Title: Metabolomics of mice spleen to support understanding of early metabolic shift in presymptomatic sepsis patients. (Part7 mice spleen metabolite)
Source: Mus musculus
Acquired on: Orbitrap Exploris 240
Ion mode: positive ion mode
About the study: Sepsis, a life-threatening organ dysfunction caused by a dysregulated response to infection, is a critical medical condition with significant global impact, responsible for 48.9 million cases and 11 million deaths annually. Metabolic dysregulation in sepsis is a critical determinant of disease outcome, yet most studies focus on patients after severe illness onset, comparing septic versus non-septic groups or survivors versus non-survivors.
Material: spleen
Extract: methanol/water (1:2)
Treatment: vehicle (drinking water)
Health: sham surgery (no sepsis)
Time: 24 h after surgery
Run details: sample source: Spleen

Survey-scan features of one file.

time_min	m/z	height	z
8.07	446.254	4.5e5	-
8.07	319.175	3.8e5	-
8.07	184.170	3.6e5	-
8.07	340.348	3.3e5	-
8.07	223.169	3.0e5	-
8.08	249.206	1.7e6	1
8.08	302.269	1.3e6	-
8.08	437.194	9.8e5	-
8.08	627.168	4.7e5	-
8.08	173.154	4.2e5	-
8.08	271.188	3.8e5	-
8.09	68.576	3.2e6	-
8.09	758.570	1.9e6	-
8.09	648.203	1.6e6	1
8.09	617.154	1.0e6	-
8.09	716.101	7.3e5	1
8.09	203.086	7.1e5	-
8.09	381.298	6.9e5	-
8.09	219.138	6.7e5	-
8.09	68.688	5.2e5	-
8.09	782.570	5.2e5	1
8.09	254.211	5.1e5	-
8.09	68.243	5.0e5	-
8.09	682.168	4.3e5	-
8.09	953.513	3.6e5	-
8.09	706.146	3.2e5	-
8.09	115.112	2.8e5	-
8.09	711.100	2.8e5	-
8.10	230.248	7.3e5	-
8.11	214.253	5.0e5	-
8.11	217.122	4.3e5	-
8.11	283.188	3.0e5	-
8.13	253.180	4.5e5	-
8.14	231.159	3.1e6	1
8.14	171.102	1.9e6	-
8.14	129.055	7.7e5	-
8.14	189.112	6.9e5	-
8.14	706.328	4.4e5	-
8.14	143.070	3.8e5	-
8.14	430.347	3.1e5	-
8.15	227.164	1.9e6	1
8.15	209.154	1.5e6	1
8.15	249.146	8.4e5	-
8.15	177.127	4.1e5	-
8.15	294.206	4.1e5	-
8.15	135.117	3.4e5	-
8.15	153.127	3.2e5	-
8.15	253.141	3.1e5	-
8.15	200.237	3.1e5	-
8.16	256.227	2.7e6	1
8.16	221.117	1.2e6	-
8.16	278.209	1.2e6	1
8.16	290.269	1.0e6	-
8.16	277.180	9.1e5	-
8.16	310.235	7.2e5	-
8.16	135.080	6.2e5	-
8.16	201.127	3.3e5	-
8.16	149.096	3.1e5	-
8.16	149.060	2.8e5	-
8.17	172.170	2.0e6	-
8.17	387.193	3.7e5	-
8.21	347.125	1.4e6	1
8.21	311.128	5.4e5	-
8.21	223.075	3.3e5	-
8.22	230.248	4.4e5	-
8.24	163.039	4.8e5	-
8.24	129.127	3.5e5	-
8.25	177.055	7.5e5	-
8.25	251.128	4.5e5	-
8.26	601.374	1.4e6	-
8.26	623.388	1.0e6	-
8.26	111.117	8.9e5	-
8.26	239.162	8.9e5	-
8.26	304.300	7.9e5	-
8.26	263.081	5.6e5	-
8.26	342.170	2.7e5	-
8.27	535.335	1.6e6	2
8.27	513.322	1.5e6	-
8.27	557.850	1.0e6	2
8.27	229.143	5.9e5	-
8.28	297.082	2.2e6	-
8.28	491.309	1.3e6	2
8.28	315.093	8.9e5	-
8.28	337.075	8.0e5	-
8.28	288.253	7.0e5	-
8.28	224.062	6.3e5	-
8.28	332.120	5.9e5	-
8.28	469.798	5.7e5	-
8.28	299.062	5.5e5	-
8.28	430.888	4.7e5	-
8.28	788.479	4.6e5	-
8.28	298.082	4.4e5	-
8.28	225.061	4.4e5	-
8.28	432.885	4.0e5	-
8.29	288.290	1.4e6	1
8.29	268.227	7.6e5	-
8.29	700.427	5.3e5	-
8.29	744.453	5.3e5	-
8.29	656.401	4.3e5	-
8.29	290.209	2.7e5	-
8.31	325.201	5.4e5	-
8.31	689.427	4.5e5	2
8.32	645.401	1.3e6	2
8.32	667.414	9.1e5	2
8.32	185.154	4.5e5	-
8.32	337.271	3.5e5	-
8.32	167.143	3.2e5	-
8.33	601.374	2.3e6	2
8.33	623.388	1.8e6	2
8.33	209.190	7.8e5	-
8.35	579.362	3.0e6	2
8.35	189.073	1.3e6	-
8.35	249.183	8.7e5	-
8.35	191.179	7.9e5	-
8.35	310.201	6.6e5	-
8.35	135.117	3.7e5	-
8.35	315.157	3.1e5	-
8.36	513.322	3.3e6	2
8.36	491.309	3.0e6	2
8.36	469.296	2.9e6	2
8.36	327.078	2.4e6	1
8.36	294.206	1.1e6	-
8.36	272.258	5.1e5	-
8.36	920.559	4.6e5	-
8.36	277.180	2.9e5	-
8.36	964.587	2.8e5	-
8.37	447.283	2.2e6	2
8.37	425.270	1.6e6	2
8.37	832.506	1.2e6	1
8.37	876.532	7.0e5	1
8.37	221.117	4.6e5	-
8.37	211.169	4.4e5	-
8.38	700.427	2.1e6	1
8.38	744.453	1.9e6	1
8.38	788.480	1.6e6	1
8.38	231.159	1.6e6	1
8.38	175.096	7.5e5	-
8.38	403.257	6.2e5	2
8.38	101.023	4.7e5	-
8.38	119.034	4.3e5	-
8.38	269.173	3.6e5	-
8.39	656.401	2.0e6	1
8.39	612.374	1.6e6	1
8.39	568.348	1.4e6	1
8.39	524.322	9.7e5	1
8.39	480.296	6.8e5	-
8.39	436.270	4.1e5	-
8.40	309.206	1.8e6	1
8.41	345.275	3.1e6	1
8.41	367.257	4.4e5	-
8.42	297.204	5.7e5	-
8.43	239.164	1.6e6	1
8.43	183.102	4.5e5	-
8.43	256.191	4.4e5	-
8.43	330.228	3.2e5	-
8.43	86.060	2.8e5	-
8.44	310.201	7.6e5	1
8.44	368.301	4.3e5	-
8.44	205.159	4.0e5	-
8.47	301.249	5.7e5	-
8.48	324.275	3.1e6	1
8.48	291.196	1.1e6	1
8.48	331.188	8.1e5	1
8.48	165.055	3.7e5	-
8.48	253.143	3.1e5	-
8.48	197.081	2.7e5	-
8.50	365.278	7.2e5	-
8.50	240.232	3.9e5	-
8.51	280.248	7.6e5	-
8.51	263.222	5.2e5	-
8.51	186.185	2.9e5	-
8.52	161.096	3.0e6	1
8.52	277.180	2.6e6	1
8.52	354.285	2.1e6	1
8.52	203.107	1.8e6	1
8.52	221.117	1.2e6	1
8.52	238.144	5.9e5	-
8.52	294.206	4.6e5	-
8.52	315.135	3.3e5	-
8.53	320.243	3.2e5	-
8.54	230.211	3.8e5	-
8.61	235.169	1.2e6	1
8.61	256.300	7.9e5	1
8.66	171.102	3.0e6	1
8.66	267.157	8.7e5	-
8.66	129.055	7.0e5	-
8.66	189.112	6.5e5	-
8.66	87.044	5.2e5	-
8.66	353.266	3.2e5	-
8.66	101.060	3.0e5	-
8.69	337.235	5.1e5	-
8.69	332.280	4.7e5	-
8.69	297.242	4.4e5	-
8.69	279.232	3.8e5	-
8.69	315.253	3.1e5	-
8.70	382.295	4.5e5	-
8.71	315.264	7.9e5	1
8.74	219.174	3.1e5	-
8.74	288.253	2.8e5	-
8.75	279.204	3.3e5	-
